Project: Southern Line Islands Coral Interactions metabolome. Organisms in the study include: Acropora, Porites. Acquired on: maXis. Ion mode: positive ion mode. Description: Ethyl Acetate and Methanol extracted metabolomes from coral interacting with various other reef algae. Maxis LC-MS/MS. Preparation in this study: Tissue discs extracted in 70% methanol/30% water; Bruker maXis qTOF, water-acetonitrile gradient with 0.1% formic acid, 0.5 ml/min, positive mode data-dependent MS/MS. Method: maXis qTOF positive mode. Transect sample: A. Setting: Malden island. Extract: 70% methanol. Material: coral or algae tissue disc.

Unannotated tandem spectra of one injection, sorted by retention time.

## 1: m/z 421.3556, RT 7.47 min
m/e & Int. \\
111.1012 & 244 \\
123.1033 & 311 \\
124.0215 & 228 \\
140.1647 & 272 \\
147.1326 & 222 \\
149.0996 & 244 \\
179.0222 & 272 \\
179.1288 & 239 \\
184.1045 & 228 \\
190.1517 & 233 \\
192.9810 & 222 \\
217.1821 & 244 \\
249.2092 & 239 \\
276.1403 & 255 \\
281.9289 & 289 \\
283.7164 & 300 \\
309.2452 & 366 \\
327.2516 & 233 \\
333.2489 & 400 \\
333.3034 & 261 \\
337.2249 & 300 \\
364.2722 & 255 \\
373.2544 & 250 \\
403.3422 & 999 \\
404.3469 & 949 \\
405.3593 & 433 \\
419.2707 & 239 \\
419.3337 & 949 \\

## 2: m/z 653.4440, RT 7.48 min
m/e & Int. \\
165.1471 & 232 \\
171.1478 & 215 \\
184.0982 & 211 \\
257.1968 & 253 \\
259.1861 & 198 \\
279.1618 & 257 \\
283.7155 & 223 \\
345.2218 & 219 \\
347.2552 & 299 \\
348.2511 & 295 \\
392.4179 & 236 \\
408.6738 & 223 \\
459.8448 & 211 \\
501.3411 & 211 \\
502.3438 & 337 \\
531.3964 & 278 \\
532.0497 & 194 \\
533.4188 & 219 \\
549.2464 & 371 \\
551.2433 & 303 \\
575.4050 & 565 \\
576.4019 & 299 \\
594.4229 & 249 \\
609.4342 & 409 \\
610.4500 & 194 \\
635.4296 & 560 \\
636.5134 & 223 \\
653.4480 & 999 \\

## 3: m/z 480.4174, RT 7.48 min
m/e & Int. \\
104.1210 & 108 \\
142.0468 & 57 \\
155.0338 & 95 \\
165.0755 & 54 \\
184.0990 & 99 \\
191.0613 & 57 \\
198.1104 & 66 \\
207.1199 & 60 \\
235.1631 & 58 \\
253.1176 & 65 \\
263.1684 & 56 \\
274.7155 & 56 \\
275.2150 & 95 \\
283.7097 & 67 \\
291.1538 & 75 \\
307.1958 & 60 \\
308.3751 & 999 \\
309.3792 & 242 \\
311.7091 & 56 \\
326.3910 & 204 \\
353.2188 & 75 \\
370.6747 & 82 \\
393.2977 & 70 \\
397.2352 & 95 \\
406.3662 & 167 \\
408.3724 & 70 \\
462.3943 & 91 \\
477.3849 & 65 \\

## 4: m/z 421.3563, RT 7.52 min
m/e & Int. \\
119.1044 & 84 \\
131.1068 & 56 \\
136.0921 & 52 \\
137.1576 & 52 \\
145.0875 & 57 \\
147.0616 & 95 \\
147.1398 & 55 \\
196.1488 & 65 \\
198.1079 & 52 \\
201.1564 & 88 \\
209.1040 & 90 \\
281.1107 & 54 \\
303.2887 & 58 \\
305.2522 & 57 \\
309.1713 & 85 \\
327.2625 & 57 \\
333.2460 & 71 \\
337.2529 & 59 \\
359.2991 & 58 \\
361.2016 & 52 \\
362.3184 & 56 \\
365.8961 & 51 \\
386.3282 & 100 \\
403.3411 & 999 \\
404.3438 & 270 \\
405.3458 & 71 \\
419.3397 & 154 \\
419.3674 & 79 \\

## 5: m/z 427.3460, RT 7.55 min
m/e & Int. \\
104.1210 & 439 \\
107.0977 & 758 \\
113.0080 & 672 \\
113.1117 & 405 \\
129.0975 & 448 \\
131.0247 & 482 \\
132.0977 & 388 \\
142.0420 & 439 \\
151.1653 & 370 \\
180.9856 & 370 \\
182.0792 & 344 \\
183.1389 & 388 \\
184.1234 & 422 \\
187.0574 & 344 \\
207.1256 & 379 \\
210.9993 & 379 \\
212.1487 & 388 \\
247.1622 & 405 \\
274.7106 & 413 \\
283.7231 & 999 \\
324.3882 & 456 \\
326.3881 & 396 \\
341.2304 & 362 \\
355.2418 & 353 \\
370.2686 & 379 \\
373.2621 & 388 \\
375.3146 & 431 \\
425.2871 & 542 \\

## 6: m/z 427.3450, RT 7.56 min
m/e & Int. \\
109.1173 & 420 \\
123.0569 & 999 \\
123.0944 & 430 \\
125.0232 & 486 \\
137.1553 & 467 \\
138.1314 & 541 \\
141.0711 & 411 \\
162.1274 & 523 \\
165.1548 & 420 \\
168.1147 & 439 \\
184.1023 & 411 \\
213.1530 & 420 \\
223.1628 & 439 \\
271.1750 & 420 \\
273.0531 & 448 \\
274.7892 & 458 \\
275.2133 & 411 \\
283.7210 & 439 \\
289.0417 & 439 \\
290.2545 & 514 \\
293.2429 & 598 \\
295.1397 & 458 \\
296.1062 & 467 \\
341.2296 & 551 \\
369.2581 & 476 \\
401.1723 & 411 \\
413.3268 & 411 \\
423.7061 & 430 \\

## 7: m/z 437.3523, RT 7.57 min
m/e & Int. \\
104.1251 & 183 \\
121.0821 & 205 \\
123.0988 & 210 \\
147.1412 & 201 \\
161.0268 & 183 \\
163.1303 & 178 \\
167.1638 & 219 \\
177.1151 & 201 \\
181.1886 & 201 \\
217.1851 & 192 \\
218.9162 & 192 \\
251.1612 & 196 \\
294.2253 & 205 \\
297.7353 & 196 \\
309.2541 & 183 \\
315.2050 & 192 \\
325.1881 & 183 \\
331.2317 & 183 \\
332.2395 & 205 \\
341.2322 & 392 \\
349.2506 & 392 \\
403.3457 & 999 \\
404.3389 & 321 \\
405.2691 & 263 \\
417.3508 & 183 \\
434.3675 & 245 \\
435.3258 & 268 \\
435.3665 & 245 \\

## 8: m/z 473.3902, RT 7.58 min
m/e & Int. \\
106.0861 & 237 \\
107.0972 & 493 \\
114.1088 & 256 \\
153.1097 & 293 \\
173.1509 & 350 \\
185.1349 & 312 \\
209.1817 & 293 \\
217.0883 & 269 \\
221.2046 & 269 \\
238.1455 & 381 \\
243.2531 & 300 \\
249.2595 & 343 \\
303.6963 & 356 \\
304.2827 & 350 \\
321.2304 & 306 \\
323.3172 & 275 \\
326.1436 & 250 \\
326.2550 & 319 \\
330.2724 & 256 \\
341.2334 & 999 \\
342.2344 & 506 \\
345.2218 & 325 \\
360.2507 & 281 \\
369.2888 & 269 \\
402.3173 & 250 \\
449.2402 & 256 \\
457.3683 & 293 \\
471.3941 & 262 \\

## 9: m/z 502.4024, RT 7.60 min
m/e & Int. \\
121.1171 & 471 \\
145.1187 & 347 \\
159.1054 & 495 \\
177.0181 & 883 \\
226.1401 & 380 \\
264.7142 & 347 \\
291.2502 & 347 \\
291.2761 & 446 \\
293.1713 & 347 \\
293.2190 & 371 \\
297.2066 & 405 \\
307.1993 & 454 \\
319.1148 & 363 \\
331.2715 & 396 \\
341.1767 & 421 \\
347.2680 & 355 \\
367.2605 & 355 \\
375.2567 & 388 \\
379.3730 & 355 \\
415.3404 & 363 \\
416.2455 & 371 \\
442.3480 & 355 \\
457.3640 & 421 \\
459.3512 & 999 \\
460.3443 & 545 \\
485.1007 & 396 \\
486.4739 & 388 \\
487.4420 & 363 \\

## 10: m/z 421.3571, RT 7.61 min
m/e & Int. \\
122.0895 & 361 \\
123.0569 & 353 \\
139.0335 & 469 \\
155.0885 & 415 \\
162.0894 & 361 \\
164.9477 & 377 \\
195.1188 & 353 \\
202.0523 & 392 \\
209.1155 & 369 \\
209.1616 & 453 \\
220.9086 & 361 \\
226.1431 & 369 \\
237.1483 & 392 \\
246.0270 & 438 \\
252.0705 & 338 \\
252.1463 & 361 \\
269.2641 & 461 \\
270.2154 & 377 \\
309.2455 & 369 \\
341.2163 & 361 \\
359.3223 & 638 \\
363.3914 & 423 \\
401.3693 & 553 \\
403.3371 & 999 \\
403.3568 & 799 \\
404.3486 & 430 \\
419.3346 & 577 \\
419.3646 & 438 \\

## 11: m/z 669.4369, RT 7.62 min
m/e & Int. \\
183.1470 & 225 \\
265.1775 & 194 \\
273.0991 & 194 \\
273.2044 & 194 \\
279.1851 & 211 \\
316.1917 & 270 \\
325.2489 & 360 \\
326.2564 & 230 \\
341.2290 & 252 \\
341.2576 & 207 \\
342.2327 & 211 \\
347.2492 & 675 \\
348.2610 & 189 \\
357.2141 & 243 \\
363.3496 & 194 \\
363.3876 & 198 \\
381.2277 & 207 \\
403.3560 & 216 \\
407.2791 & 211 \\
508.6767 & 198 \\
514.7010 & 225 \\
551.3532 & 270 \\
573.3908 & 203 \\
591.3932 & 198 \\
607.4488 & 301 \\
613.4159 & 211 \\
667.5267 & 220 \\
669.4388 & 999 \\

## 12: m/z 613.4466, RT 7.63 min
m/e & Int. \\
123.0665 & 583 \\
133.0075 & 465 \\
143.1068 & 495 \\
150.1148 & 485 \\
150.1587 & 445 \\
167.1355 & 485 \\
175.0997 & 465 \\
181.1490 & 999 \\
213.1210 & 495 \\
222.1796 & 643 \\
223.1815 & 791 \\
235.1417 & 435 \\
237.1992 & 485 \\
238.2069 & 504 \\
248.1922 & 435 \\
276.2396 & 495 \\
287.2341 & 504 \\
288.1930 & 574 \\
293.1923 & 465 \\
301.1970 & 435 \\
313.2432 & 475 \\
315.2438 & 465 \\
319.2570 & 465 \\
385.3409 & 544 \\
401.3597 & 534 \\
406.7410 & 495 \\
411.2898 & 485 \\
553.4203 & 633 \\

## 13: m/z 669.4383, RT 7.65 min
m/e & Int. \\
85.0763 & 274 \\
117.1093 & 252 \\
135.1394 & 302 \\
193.1165 & 258 \\
206.1871 & 252 \\
293.1679 & 417 \\
325.2565 & 357 \\
341.2394 & 450 \\
347.2440 & 999 \\
348.2460 & 373 \\
355.1988 & 258 \\
363.2245 & 269 \\
374.3503 & 500 \\
381.3620 & 307 \\
384.2633 & 274 \\
388.3123 & 263 \\
501.3544 & 285 \\
533.3360 & 346 \\
551.3578 & 346 \\
561.3281 & 296 \\
573.4003 & 335 \\
589.4446 & 329 \\
590.4338 & 329 \\
591.3986 & 258 \\
611.3861 & 362 \\
628.5039 & 269 \\
667.5272 & 291 \\
669.4442 & 555 \\

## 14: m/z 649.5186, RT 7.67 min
m/e & Int. \\
121.0843 & 83 \\
123.1430 & 98 \\
157.1256 & 86 \\
201.1225 & 85 \\
211.1468 & 80 \\
233.1559 & 75 \\
251.1769 & 83 \\
257.1489 & 108 \\
261.2411 & 83 \\
293.1849 & 76 \\
293.2153 & 78 \\
325.2635 & 95 \\
338.8717 & 91 \\
345.2231 & 76 \\
347.2475 & 999 \\
348.2515 & 221 \\
349.2589 & 199 \\
365.2226 & 80 \\
367.3024 & 93 \\
448.3083 & 88 \\
464.3503 & 78 \\
482.2641 & 91 \\
527.5233 & 81 \\
575.3975 & 131 \\
594.4050 & 139 \\
636.4324 & 116 \\
647.4521 & 115 \\
649.5266 & 123 \\

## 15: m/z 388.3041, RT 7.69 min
m/e & Int. \\
45.9254 & 122 \\
105.0839 & 225 \\
107.0972 & 134 \\
120.1072 & 117 \\
123.1342 & 117 \\
137.0760 & 113 \\
143.1068 & 216 \\
149.1152 & 182 \\
155.1087 & 187 \\
157.1431 & 127 \\
171.0567 & 187 \\
171.1394 & 204 \\
172.1518 & 235 \\
181.1404 & 137 \\
183.1470 & 228 \\
187.1363 & 134 \\
194.1416 & 182 \\
208.1007 & 120 \\
209.1587 & 199 \\
235.1356 & 127 \\
237.1973 & 127 \\
262.2125 & 132 \\
313.1974 & 115 \\
331.3094 & 122 \\
341.2297 & 999 \\
342.2300 & 237 \\
359.2447 & 156 \\
388.3013 & 300 \\

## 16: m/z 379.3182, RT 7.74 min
m/e & Int. \\
91.0640 & 373 \\
97.0749 & 306 \\
122.0895 & 333 \\
131.1048 & 326 \\
141.0900 & 320 \\
169.0736 & 353 \\
173.0749 & 306 \\
175.1736 & 326 \\
177.1840 & 306 \\
178.1684 & 340 \\
179.1722 & 320 \\
181.1845 & 393 \\
183.1460 & 366 \\
185.1666 & 373 \\
187.0683 & 306 \\
187.1853 & 320 \\
193.0474 & 353 \\
197.1623 & 306 \\
208.1524 & 559 \\
226.1401 & 340 \\
231.1240 & 306 \\
249.1181 & 380 \\
261.1542 & 340 \\
281.1908 & 326 \\
290.1731 & 340 \\
341.2357 & 999 \\
349.2833 & 313 \\
349.3250 & 326 \\

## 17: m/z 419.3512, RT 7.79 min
m/e & Int. \\
105.0819 & 544 \\
109.0837 & 556 \\
114.1088 & 582 \\
119.1032 & 784 \\
123.0591 & 582 \\
147.1422 & 556 \\
152.1752 & 544 \\
159.1390 & 544 \\
163.0487 & 569 \\
188.1752 & 594 \\
193.1068 & 645 \\
206.1128 & 632 \\
211.0889 & 556 \\
219.1460 & 771 \\
251.1643 & 569 \\
262.0782 & 556 \\
263.1943 & 607 \\
281.7251 & 556 \\
299.2381 & 531 \\
305.1757 & 683 \\
316.2625 & 607 \\
333.2671 & 556 \\
341.2282 & 569 \\
361.2394 & 544 \\
384.4155 & 658 \\
389.3288 & 645 \\
401.3717 & 556 \\
417.3682 & 999 \\

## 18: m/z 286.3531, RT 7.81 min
m/e & Int. \\
105.1411 & 452 \\
132.0977 & 405 \\
135.0977 & 377 \\
136.9496 & 999 \\
137.1180 & 415 \\
138.0823 & 650 \\
141.0096 & 358 \\
142.0373 & 264 \\
154.9625 & 405 \\
165.0423 & 330 \\
165.9975 & 368 \\
167.1123 & 330 \\
169.1227 & 264 \\
172.1335 & 330 \\
175.9806 & 358 \\
179.9769 & 368 \\
183.1362 & 386 \\
191.0283 & 349 \\
193.0999 & 386 \\
202.0297 & 405 \\
210.1617 & 368 \\
228.0568 & 481 \\
228.1500 & 443 \\
240.1709 & 320 \\
257.1649 & 320 \\
267.1128 & 358 \\
267.1876 & 452 \\
278.0654 & 358 \\

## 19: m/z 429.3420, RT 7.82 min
m/e & Int. \\
103.0716 & 266 \\
107.1013 & 335 \\
119.1047 & 329 \\
149.1530 & 231 \\
175.2077 & 237 \\
198.0995 & 254 \\
213.1966 & 283 \\
215.1103 & 271 \\
289.2448 & 237 \\
294.1230 & 254 \\
299.2105 & 237 \\
301.2246 & 243 \\
303.1069 & 266 \\
308.3342 & 225 \\
311.2103 & 237 \\
322.2408 & 237 \\
323.2546 & 999 \\
339.1979 & 254 \\
341.2642 & 733 \\
342.2658 & 318 \\
346.2951 & 225 \\
353.2151 & 277 \\
357.2630 & 318 \\
360.2640 & 277 \\
371.3349 & 248 \\
384.3804 & 231 \\
395.2897 & 243 \\
414.3310 & 283 \\

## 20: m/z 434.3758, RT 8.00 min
m/e & Int. \\
95.1004 & 199 \\
133.1154 & 217 \\
142.0426 & 253 \\
147.1422 & 199 \\
158.1277 & 213 \\
164.1077 & 217 \\
177.1893 & 208 \\
195.1413 & 203 \\
209.1567 & 199 \\
231.1331 & 199 \\
249.2218 & 240 \\
256.9224 & 253 \\
265.2164 & 199 \\
268.2200 & 199 \\
279.1950 & 208 \\
303.2455 & 430 \\
317.2296 & 222 \\
321.2426 & 231 \\
334.0233 & 199 \\
338.2784 & 208 \\
351.7988 & 203 \\
367.2872 & 203 \\
378.2935 & 203 \\
391.3698 & 203 \\
393.2859 & 203 \\
417.3900 & 208 \\
431.3769 & 307 \\
434.3797 & 999 \\

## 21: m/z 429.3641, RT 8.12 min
m/e & Int. \\
96.1046 & 621 \\
105.0856 & 729 \\
106.0841 & 580 \\
111.0949 & 770 \\
149.1579 & 607 \\
157.1256 & 621 \\
169.1254 & 580 \\
222.0728 & 567 \\
247.1084 & 661 \\
253.0923 & 567 \\
253.1809 & 729 \\
261.2346 & 594 \\
267.1031 & 702 \\
267.1942 & 635 \\
295.2505 & 797 \\
318.2265 & 635 \\
329.2026 & 594 \\
332.2214 & 607 \\
342.3027 & 607 \\
343.2682 & 594 \\
370.2610 & 607 \\
371.2766 & 648 \\
371.3098 & 661 \\
371.3563 & 635 \\
389.3249 & 594 \\
415.3405 & 999 \\
427.2493 & 567 \\
429.3596 & 945 \\

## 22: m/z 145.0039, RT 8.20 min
m/e & Int. \\
103.9688 & 248 \\
115.0698 & 410 \\
121.9817 & 999 \\
132.9754 & 302 \\

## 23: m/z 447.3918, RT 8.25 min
m/e & Int. \\
107.1033 & 614 \\
121.1215 & 437 \\
124.1035 & 541 \\
129.0885 & 468 \\
143.1092 & 447 \\
155.1161 & 458 \\
194.9103 & 500 \\
209.1414 & 510 \\
223.1301 & 479 \\
261.1510 & 468 \\
275.2315 & 468 \\
277.1932 & 447 \\
279.2350 & 468 \\
293.1543 & 447 \\
295.2334 & 510 \\
297.1724 & 583 \\
333.1944 & 468 \\
335.2702 & 791 \\
339.2843 & 770 \\
355.2906 & 479 \\
363.0993 & 479 \\
365.3101 & 458 \\
398.3348 & 500 \\
429.3228 & 489 \\
429.4038 & 624 \\
445.3601 & 978 \\
445.3959 & 999 \\
445.4309 & 624 \\

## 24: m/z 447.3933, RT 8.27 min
m/e & Int. \\
93.0809 & 284 \\
95.0984 & 253 \\
123.0613 & 308 \\
125.0432 & 339 \\
141.0876 & 284 \\
149.0413 & 265 \\
173.1623 & 376 \\
179.0382 & 271 \\
181.1350 & 265 \\
189.1622 & 278 \\
207.1256 & 296 \\
219.1785 & 333 \\
259.1894 & 321 \\
261.2668 & 339 \\
275.2876 & 339 \\
277.1932 & 339 \\
338.2711 & 265 \\
347.3516 & 321 \\
360.3132 & 259 \\
363.2966 & 259 \\
399.2912 & 290 \\
402.3732 & 271 \\
405.3573 & 259 \\
429.3646 & 339 \\
439.3098 & 278 \\
445.3286 & 271 \\
445.3958 & 999 \\
445.4513 & 290 \\

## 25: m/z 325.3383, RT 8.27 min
m/e & Int. \\
69.9150 & 234 \\
95.0984 & 312 \\
97.0778 & 255 \\
97.1220 & 312 \\
102.9342 & 369 \\
105.0881 & 326 \\
113.0757 & 276 \\
115.0911 & 241 \\
116.0819 & 312 \\
117.0856 & 298 \\
121.1186 & 319 \\
131.1039 & 999 \\
132.0978 & 269 \\
133.1226 & 319 \\
137.1087 & 227 \\
142.0942 & 290 \\
143.0592 & 234 \\
144.1182 & 354 \\
145.1235 & 269 \\
159.1367 & 361 \\
171.0515 & 255 \\
171.1426 & 269 \\
185.1620 & 234 \\
233.1286 & 376 \\
243.2500 & 248 \\
246.0676 & 241 \\
277.2462 & 319 \\
305.2210 & 312 \\

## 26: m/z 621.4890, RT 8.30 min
m/e & Int. \\
104.1233 & 103 \\
139.0288 & 108 \\
149.1579 & 223 \\
182.1329 & 118 \\
207.1256 & 110 \\
222.9785 & 103 \\
235.1621 & 218 \\
239.1879 & 128 \\
259.1733 & 118 \\
266.2092 & 110 \\
288.7542 & 113 \\
298.7322 & 106 \\
362.1479 & 128 \\
365.2568 & 113 \\
434.9070 & 120 \\
445.3781 & 106 \\
475.7124 & 113 \\
500.8911 & 108 \\
529.4120 & 162 \\
530.4179 & 182 \\
537.4627 & 108 \\
559.3978 & 123 \\
559.4737 & 108 \\
563.4399 & 137 \\
587.8554 & 128 \\
619.3241 & 108 \\
619.4826 & 169 \\
621.4891 & 999 \\

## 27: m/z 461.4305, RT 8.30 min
m/e & Int. \\
54.0690 & 407 \\
106.0554 & 346 \\
123.1364 & 384 \\
147.0891 & 338 \\
200.1161 & 400 \\
206.1156 & 415 \\
215.0840 & 369 \\
247.1992 & 338 \\
263.2621 & 361 \\
287.7201 & 338 \\
291.1640 & 353 \\
310.3016 & 430 \\
319.2749 & 392 \\
320.7312 & 384 \\
329.2820 & 338 \\
334.2234 & 407 \\
387.3950 & 415 \\
388.3123 & 438 \\
393.2899 & 392 \\
401.3623 & 515 \\
404.0759 & 346 \\
417.2695 & 353 \\
417.3997 & 584 \\
434.3966 & 353 \\
445.3930 & 599 \\
458.3990 & 361 \\
459.4157 & 999 \\
459.5333 & 346 \\

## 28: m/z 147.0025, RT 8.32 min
m/e & Int. \\
117.0856 & 447 \\
119.0820 & 999 \\
121.9839 & 341 \\
126.9871 & 374 \\
131.0794 & 268 \\
131.9834 & 309 \\
133.0957 & 292 \\
133.9803 & 171 \\

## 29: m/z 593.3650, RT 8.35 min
m/e & Int. \\
117.0834 & 217 \\
117.1071 & 212 \\
123.0569 & 221 \\
133.1269 & 283 \\
143.1020 & 207 \\
179.1874 & 226 \\
185.1593 & 325 \\
193.1442 & 221 \\
197.1593 & 231 \\
223.1479 & 236 \\
250.1370 & 302 \\
280.2370 & 217 \\
313.2609 & 302 \\
345.2625 & 221 \\
351.2875 & 288 \\
403.3041 & 217 \\
409.3384 & 212 \\
422.3756 & 217 \\
433.4886 & 217 \\
509.3818 & 259 \\
572.5618 & 325 \\
590.4593 & 452 \\
590.5408 & 467 \\
590.5760 & 250 \\
590.9728 & 212 \\
591.4589 & 570 \\
591.5384 & 264 \\
593.3710 & 999 \\

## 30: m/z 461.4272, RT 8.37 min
m/e & Int. \\
80.8881 & 285 \\
119.1059 & 298 \\
141.0806 & 272 \\
151.1800 & 305 \\
173.0959 & 493 \\
197.1453 & 324 \\
230.2111 & 409 \\
237.1475 & 305 \\
238.1332 & 305 \\
292.2791 & 461 \\
293.1858 & 318 \\
295.2450 & 389 \\
319.1575 & 344 \\
319.2726 & 292 \\
325.1881 & 279 \\
335.3123 & 279 \\
373.3989 & 487 \\
399.4254 & 402 \\
400.4220 & 376 \\
401.2242 & 318 \\
415.4203 & 357 \\
431.3694 & 324 \\
440.3326 & 311 \\
441.4024 & 337 \\
444.4120 & 318 \\
445.3932 & 318 \\
459.4149 & 999 \\
459.4780 & 285 \\

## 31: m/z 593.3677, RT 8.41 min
m/e & Int. \\
125.0722 & 121 \\
158.7992 & 132 \\
176.1021 & 115 \\
193.1470 & 121 \\
207.1399 & 140 \\
213.0484 & 142 \\
221.1158 & 115 \\
275.2447 & 129 \\
281.0873 & 124 \\
293.1952 & 158 \\
295.2403 & 142 \\
306.1780 & 124 \\
312.3807 & 121 \\
313.2571 & 124 \\
371.2690 & 126 \\
381.3063 & 121 \\
435.4427 & 118 \\
447.4532 & 118 \\
454.3595 & 124 \\
509.3729 & 121 \\
517.5046 & 121 \\
527.8845 & 145 \\
533.3397 & 191 \\
547.3924 & 115 \\
590.3307 & 188 \\
590.4619 & 115 \\
591.4587 & 129 \\
593.3693 & 999 \\

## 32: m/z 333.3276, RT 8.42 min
m/e & Int. \\
95.1023 & 426 \\
96.1046 & 634 \\
97.1161 & 348 \\
105.0839 & 981 \\
107.0996 & 382 \\
109.1183 & 434 \\
119.1009 & 348 \\
121.0799 & 348 \\
121.1160 & 999 \\
133.1177 & 721 \\
136.1407 & 530 \\
139.1110 & 495 \\
171.1486 & 434 \\
173.0723 & 382 \\
179.0862 & 417 \\
179.1341 & 348 \\
182.1571 & 400 \\
205.2209 & 417 \\
217.1939 & 356 \\
224.0885 & 556 \\
231.1331 & 408 \\
235.2028 & 391 \\
249.1370 & 452 \\
262.1620 & 469 \\
264.2319 & 356 \\
273.1945 & 408 \\
331.2706 & 695 \\
333.3252 & 417 \\

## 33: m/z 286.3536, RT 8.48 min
m/e & Int. \\
102.1081 & 827 \\
109.1087 & 319 \\
111.0949 & 344 \\
121.1193 & 715 \\
121.9817 & 301 \\
122.0961 & 431 \\
123.1276 & 327 \\
129.0907 & 456 \\
131.1039 & 405 \\
133.1232 & 431 \\
139.0594 & 301 \\
143.1116 & 353 \\
149.1166 & 293 \\
158.1803 & 353 \\
174.1529 & 344 \\
179.0782 & 491 \\
181.0493 & 336 \\
184.1397 & 370 \\
186.1601 & 413 \\
199.1686 & 388 \\
200.2315 & 344 \\
201.2439 & 327 \\
211.1844 & 301 \\
215.1687 & 431 \\
228.1591 & 388 \\
243.2531 & 353 \\
270.3169 & 379 \\
284.3333 & 999 \\

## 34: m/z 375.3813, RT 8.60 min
m/e & Int. \\
95.0965 & 308 \\
105.0799 & 420 \\
107.1075 & 411 \\
109.0817 & 299 \\
123.0944 & 719 \\
123.1331 & 430 \\
133.1178 & 448 \\
148.0079 & 336 \\
149.1604 & 402 \\
155.1037 & 299 \\
157.1306 & 317 \\
159.0376 & 467 \\
163.0385 & 476 \\
163.0970 & 308 \\
191.0668 & 383 \\
195.1271 & 392 \\
205.1423 & 364 \\
214.1917 & 551 \\
223.1271 & 430 \\
248.0887 & 411 \\
262.1942 & 420 \\
279.2350 & 327 \\
319.2358 & 327 \\
328.3472 & 299 \\
340.3097 & 317 \\
373.2447 & 373 \\
373.3044 & 402 \\
375.3820 & 999 \\

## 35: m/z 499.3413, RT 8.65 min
m/e & Int. \\
127.0545 & 243 \\
149.1616 & 150 \\
156.1673 & 135 \\
163.0894 & 145 \\
175.1683 & 142 \\
182.1544 & 145 \\
188.1452 & 137 \\
197.1593 & 137 \\
211.0861 & 137 \\
219.0839 & 140 \\
226.9813 & 212 \\
237.1023 & 153 \\
289.6817 & 132 \\
311.2455 & 155 \\
315.2080 & 179 \\
333.2262 & 173 \\
333.2956 & 235 \\
341.2320 & 999 \\
342.2353 & 453 \\
347.2663 & 137 \\
348.7143 & 272 \\
361.2126 & 365 \\
361.7146 & 168 \\
362.7239 & 142 \\
376.3199 & 158 \\
401.2561 & 135 \\
409.3384 & 179 \\
499.3378 & 323 \\

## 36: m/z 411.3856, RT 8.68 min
m/e & Int. \\
113.0207 & 774 \\
120.1203 & 624 \\
130.0945 & 887 \\
131.1038 & 999 \\
143.1037 & 624 \\
145.1211 & 912 \\
165.0730 & 537 \\
170.1286 & 537 \\
173.1195 & 537 \\
173.1588 & 537 \\
177.0754 & 575 \\
179.1261 & 549 \\
183.0528 & 624 \\
183.1578 & 612 \\
192.2131 & 587 \\
204.2112 & 624 \\
214.1859 & 612 \\
223.1360 & 549 \\
227.0600 & 599 \\
243.0048 & 549 \\
251.1297 & 549 \\
254.1859 & 662 \\
259.1349 & 624 \\
271.2766 & 549 \\
278.7363 & 549 \\
337.2213 & 587 \\
365.3862 & 699 \\
409.4161 & 562 \\

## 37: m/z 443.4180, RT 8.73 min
m/e & Int. \\
104.0337 & 142 \\
107.0786 & 180 \\
118.1455 & 204 \\
123.1364 & 138 \\
143.0735 & 166 \\
165.1190 & 176 \\
182.1813 & 152 \\
191.1439 & 159 \\
209.1443 & 152 \\
261.1221 & 176 \\
273.1946 & 142 \\
274.2121 & 145 \\
277.1700 & 145 \\
277.2296 & 166 \\
311.3438 & 169 \\
317.3076 & 152 \\
334.2817 & 159 \\
335.2018 & 190 \\
338.4176 & 149 \\
359.2900 & 152 \\
387.2697 & 145 \\
387.3465 & 142 \\
389.3839 & 166 \\
389.4153 & 169 \\
422.4704 & 156 \\
441.3097 & 156 \\
441.4193 & 228 \\
443.4226 & 999 \\

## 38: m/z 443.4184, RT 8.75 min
m/e & Int. \\
97.1141 & 211 \\
123.0547 & 196 \\
123.1342 & 227 \\
124.1434 & 206 \\
126.1184 & 238 \\
135.0723 & 211 \\
135.0908 & 259 \\
137.1507 & 196 \\
140.1624 & 243 \\
149.0996 & 259 \\
151.1726 & 201 \\
163.1644 & 217 \\
172.9153 & 248 \\
200.9391 & 301 \\
204.0121 & 233 \\
224.1958 & 248 \\
233.1134 & 217 \\
237.8661 & 211 \\
253.1398 & 206 \\
306.2163 & 196 \\
333.3180 & 233 \\
359.4145 & 211 \\
383.2690 & 328 \\
399.3127 & 217 \\
401.3398 & 285 \\
423.4685 & 248 \\
441.4060 & 296 \\
443.4165 & 999 \\

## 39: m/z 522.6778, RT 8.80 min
m/e & Int. \\
114.0770 & 120 \\
121.1171 & 106 \\
123.1011 & 124 \\
147.1408 & 104 \\
153.1467 & 104 \\
165.1855 & 95 \\
166.1514 & 109 \\
167.1484 & 131 \\
179.0942 & 95 \\
213.0775 & 100 \\
223.1301 & 91 \\
256.3070 & 91 \\
257.2064 & 97 \\
279.2649 & 100 \\
292.9431 & 91 \\
306.3696 & 109 \\
347.3591 & 100 \\
350.2460 & 100 \\
362.2313 & 93 \\
404.3161 & 91 \\
431.3487 & 100 \\
441.4292 & 100 \\
464.3333 & 102 \\
479.3362 & 199 \\
480.3500 & 166 \\
493.4793 & 111 \\
520.3749 & 106 \\
522.6761 & 999 \\

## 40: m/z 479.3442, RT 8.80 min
m/e & Int. \\
96.9102 & 213 \\
104.1353 & 253 \\
109.1129 & 373 \\
111.0593 & 191 \\
125.1145 & 200 \\
128.0548 & 293 \\
163.1707 & 213 \\
183.1257 & 195 \\
186.1465 & 222 \\
215.0636 & 200 \\
216.9564 & 182 \\
233.1104 & 209 \\
240.9613 & 186 \\
263.1620 & 213 \\
278.2215 & 182 \\
300.2444 & 195 \\
322.2551 & 222 \\
327.9651 & 249 \\
361.3454 & 191 \\
389.2425 & 200 \\
392.3391 & 213 \\
415.3932 & 218 \\
418.5024 & 182 \\
435.2974 & 218 \\
459.3438 & 271 \\
477.3964 & 382 \\
477.8421 & 200 \\
479.3423 & 999 \\

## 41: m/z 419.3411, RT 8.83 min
m/e & Int. \\
135.1417 & 319 \\
142.0848 & 225 \\
145.0684 & 207 \\
179.1315 & 254 \\
195.1661 & 254 \\
245.1536 & 207 \\
249.2281 & 402 \\
262.9264 & 213 \\
263.2428 & 213 \\
277.1733 & 284 \\
291.1296 & 201 \\
313.2397 & 201 \\
313.3314 & 207 \\
319.1967 & 236 \\
334.2307 & 219 \\
335.2723 & 254 \\
345.2515 & 236 \\
347.1847 & 248 \\
350.6760 & 248 \\
361.2868 & 301 \\
363.1904 & 254 \\
374.3336 & 266 \\
401.2761 & 254 \\
401.3641 & 266 \\
417.3211 & 378 \\
417.3648 & 467 \\
417.4264 & 230 \\
419.3392 & 999 \\

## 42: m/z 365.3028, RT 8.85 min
m/e & Int. \\
105.0860 & 672 \\
112.9594 & 704 \\
113.0779 & 901 \\
123.0989 & 966 \\
143.1044 & 524 \\
149.0412 & 868 \\
150.0417 & 770 \\
158.9799 & 802 \\
163.1707 & 573 \\
164.9503 & 835 \\
167.0249 & 688 \\
173.1431 & 999 \\
179.1368 & 868 \\
219.0783 & 639 \\
232.9433 & 524 \\
239.1880 & 639 \\
251.1171 & 573 \\
267.1161 & 524 \\
279.1884 & 622 \\
304.2099 & 606 \\
305.2210 & 606 \\
305.2592 & 802 \\
329.2207 & 590 \\
347.2441 & 802 \\
357.4249 & 655 \\
363.1942 & 557 \\
363.2632 & 672 \\
363.3131 & 688 \\

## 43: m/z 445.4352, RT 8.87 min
m/e & Int. \\
137.0761 & 63 \\
140.1365 & 76 \\
162.0844 & 46 \\
175.9780 & 51 \\
209.1012 & 50 \\
213.1255 & 47 \\
221.2106 & 46 \\
235.2486 & 51 \\
281.0974 & 54 \\
315.2086 & 52 \\
323.2457 & 46 \\
331.2064 & 51 \\
333.3253 & 52 \\
347.3479 & 51 \\
349.2499 & 51 \\
386.2246 & 61 \\
386.3081 & 54 \\
387.3667 & 51 \\
388.3947 & 58 \\
389.2975 & 56 \\
389.3682 & 55 \\
417.3631 & 54 \\
420.7859 & 55 \\
427.3152 & 66 \\
429.3337 & 50 \\
443.3399 & 49 \\
443.4204 & 113 \\
445.4311 & 999 \\

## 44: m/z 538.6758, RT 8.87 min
m/e & Int. \\
91.0678 & 131 \\
104.1214 & 121 \\
107.1013 & 110 \\
111.1348 & 110 \\
126.0223 & 110 \\
139.0946 & 134 \\
147.1374 & 110 \\
181.1136 & 150 \\
181.1565 & 118 \\
195.1244 & 123 \\
237.2219 & 121 \\
239.1572 & 123 \\
269.1858 & 112 \\
281.1775 & 123 \\
285.2776 & 118 \\
327.1905 & 134 \\
329.2965 & 118 \\
337.3091 & 112 \\
391.4290 & 110 \\
481.3161 & 129 \\
495.3383 & 388 \\
520.6704 & 153 \\
521.5016 & 115 \\
535.4664 & 112 \\
535.6969 & 126 \\
536.4158 & 185 \\
536.6960 & 758 \\
538.6747 & 999 \\

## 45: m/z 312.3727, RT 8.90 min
m/e & Int. \\
107.0951 & 212 \\
110.1215 & 227 \\
114.0600 & 222 \\
123.0967 & 212 \\
159.0150 & 45 \\
162.1224 & 232 \\
165.1523 & 131 \\
201.1028 & 141 \\
205.1538 & 126 \\
215.1279 & 156 \\
253.1525 & 222 \\
296.2775 & 166 \\
310.2315 & 197 \\
310.2631 & 96 \\
310.3780 & 293 \\
312.3766 & 999 \\

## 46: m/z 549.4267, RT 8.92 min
m/e & Int. \\
135.0644 & 478 \\
161.0824 & 309 \\
184.0997 & 502 \\
185.1093 & 272 \\
193.1145 & 285 \\
207.1027 & 266 \\
225.1118 & 279 \\
227.1140 & 297 \\
235.2090 & 272 \\
241.1066 & 345 \\
313.1975 & 303 \\
320.2371 & 285 \\
322.2766 & 279 \\
325.2672 & 333 \\
347.2202 & 309 \\
357.2668 & 291 \\
432.3290 & 321 \\
435.3223 & 272 \\
449.3542 & 285 \\
471.1909 & 309 \\
478.4079 & 321 \\
489.3842 & 272 \\
489.4212 & 327 \\
528.0950 & 351 \\
534.5228 & 297 \\
546.5101 & 279 \\
547.5203 & 454 \\
549.4220 & 999 \\

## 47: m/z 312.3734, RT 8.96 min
m/e & Int. \\
66.0570 & 556 \\
107.0560 & 771 \\
109.1170 & 594 \\
123.0989 & 518 \\
129.0840 & 493 \\
131.1136 & 354 \\
141.0096 & 531 \\
144.1588 & 518 \\
145.1619 & 581 \\
146.0169 & 999 \\
147.0994 & 455 \\
150.1173 & 443 \\
153.1147 & 417 \\
167.0866 & 367 \\
170.0014 & 468 \\
179.0649 & 480 \\
192.2159 & 443 \\
203.0155 & 468 \\
207.1056 & 430 \\
217.1089 & 607 \\
222.1619 & 480 \\
225.2013 & 607 \\
236.1073 & 392 \\
241.2271 & 480 \\
267.3276 & 455 \\
270.3170 & 974 \\
291.0927 & 468 \\
310.3568 & 443 \\

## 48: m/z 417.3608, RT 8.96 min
m/e & Int. \\
109.1191 & 205 \\
111.0697 & 238 \\
111.1348 & 281 \\
115.0933 & 205 \\
123.1364 & 270 \\
151.1898 & 297 \\
167.0892 & 205 \\
192.8428 & 270 \\
221.1810 & 216 \\
261.1768 & 211 \\
276.1768 & 243 \\
277.2164 & 227 \\
289.8817 & 286 \\
291.1063 & 281 \\
325.1810 & 259 \\
331.3187 & 227 \\
349.1197 & 216 \\
359.2636 & 216 \\
361.2761 & 270 \\
362.2995 & 232 \\
373.2276 & 205 \\
385.3290 & 999 \\
386.3341 & 254 \\
397.0726 & 232 \\
402.3682 & 248 \\
415.2945 & 216 \\
415.3470 & 454 \\
417.3585 & 454 \\

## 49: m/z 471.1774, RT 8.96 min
m/e & Int. \\
107.1013 & 190 \\
108.0654 & 159 \\
116.0673 & 313 \\
121.1128 & 170 \\
123.0591 & 174 \\
123.0945 & 163 \\
128.9732 & 194 \\
132.0406 & 182 \\
172.1406 & 999 \\
188.1397 & 190 \\
193.1083 & 166 \\
223.1747 & 182 \\
236.1287 & 159 \\
248.2518 & 214 \\
263.0846 & 159 \\
265.1937 & 198 \\
281.1486 & 178 \\
286.0664 & 155 \\
300.2272 & 194 \\
302.8921 & 178 \\
312.0748 & 166 \\
361.2093 & 155 \\
367.3216 & 155 \\
369.3386 & 194 \\
380.3210 & 170 \\
417.2940 & 178 \\
439.2765 & 163 \\
468.4384 & 214 \\

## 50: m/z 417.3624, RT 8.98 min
m/e & Int. \\
105.0860 & 152 \\
109.1170 & 144 \\
123.0569 & 146 \\
123.1386 & 166 \\
124.0991 & 126 \\
133.1201 & 135 \\
159.0652 & 129 \\
161.1532 & 135 \\
179.1695 & 138 \\
181.1511 & 135 \\
189.1513 & 132 \\
245.1879 & 129 \\
257.1873 & 135 \\
263.1588 & 135 \\
313.2609 & 146 \\
317.2599 & 129 \\
350.1357 & 152 \\
359.3297 & 141 \\
361.2863 & 152 \\
363.9039 & 149 \\
364.3825 & 132 \\
371.3203 & 146 \\
375.3610 & 138 \\
385.3311 & 999 \\
385.4700 & 158 \\
388.3462 & 192 \\
415.4204 & 235 \\
417.3626 & 408 \\

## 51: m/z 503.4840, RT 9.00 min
m/e & Int. \\
109.1161 & 361 \\
110.9901 & 322 \\
111.1327 & 302 \\
160.1465 & 322 \\
194.1219 & 315 \\
199.1880 & 322 \\
203.0949 & 296 \\
220.1668 & 342 \\
234.9343 & 296 \\
235.1601 & 315 \\
239.1572 & 329 \\
259.2119 & 355 \\
279.2436 & 394 \\
284.0015 & 309 \\
319.2536 & 296 \\
329.2424 & 348 \\
377.3187 & 315 \\
417.3982 & 309 \\
418.2664 & 322 \\
433.3295 & 342 \\
441.4690 & 486 \\
442.4851 & 447 \\
445.3352 & 329 \\
445.4013 & 302 \\
446.4266 & 322 \\
485.4751 & 460 \\
501.4670 & 756 \\
503.4875 & 999 \\
